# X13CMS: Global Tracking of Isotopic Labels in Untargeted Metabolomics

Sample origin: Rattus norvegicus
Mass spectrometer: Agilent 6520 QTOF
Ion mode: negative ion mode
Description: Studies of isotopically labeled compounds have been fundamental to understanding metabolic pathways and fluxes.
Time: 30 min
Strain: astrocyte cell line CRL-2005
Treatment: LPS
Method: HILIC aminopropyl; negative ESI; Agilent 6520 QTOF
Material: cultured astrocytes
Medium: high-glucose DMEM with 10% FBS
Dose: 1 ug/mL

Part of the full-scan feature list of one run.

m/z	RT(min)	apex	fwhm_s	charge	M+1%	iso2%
1306.484	16.91	2.4e3	6	-	-	-
1249.974	16.91	2.2e3	6	-	-	-
672.078	16.92	8.7e3	100	-	-	-
838.997	16.92	3.0e3	29	-	-	-
1119.947	16.92	2.9e3	67	-	-	-
1511.967	16.92	2.7e3	9	-	-	-
1092.488	16.92	2.4e3	9	-	-	-
1095.997	16.92	2.3e3	8	-	-	-
781.023	16.94	3.2e3	54	-	-	-
424.009	16.94	2.4e3	11	-	-	-
1258.955	16.94	2.2e3	6	-	-	-
752.007	16.95	4.2e3	76	-	-	-
61.019	16.95	3.0e3	120	-	-	-
699.023	16.95	2.9e3	47	-	-	-
931.998	16.95	2.6e3	15	-	-	-
1307.509	16.95	2.5e3	8	-	-	-
1236.504	16.95	2.4e3	12	-	-	-
284.049	16.97	8.8e3	98	-	-	-
754.078	16.97	6.9e3	102	-	-	-
834.004	16.97	4.0e3	55	-	-	-
803.475	16.97	3.2e3	85	-	-	-
890.976	16.97	2.7e3	11	-	-	-
1035.968	16.97	2.7e3	29	-	-	-
1201.462	16.97	2.7e3	50	-	-	-
1009.489	16.97	2.4e3	8	-	-	-
1437.955	16.97	2.2e3	13	-	-	-
885.481	16.98	3.5e3	104	-	-	-
859.040	16.98	2.8e3	31	-	-	-
815.994	16.98	2.6e3	32	-	-	-
1329.978	16.98	2.6e3	15	-	-	-
1377.961	16.98	2.6e3	25	-	-	-
1255.967	16.98	2.3e3	15	-	-	-
967.482	17.00	3.6e3	142	1	63	-
1418.969	17.00	2.6e3	16	-	-	-
1325.973	17.00	2.6e3	29	-	-	-
1371.962	17.00	2.6e3	8	-	-	-
1202.973	17.00	2.6e3	37	-	-	-
1300.957	17.00	2.5e3	12	-	-	-
1079.470	17.00	2.5e3	10	-	-	-
730.029	17.00	2.4e3	11	-	-	-
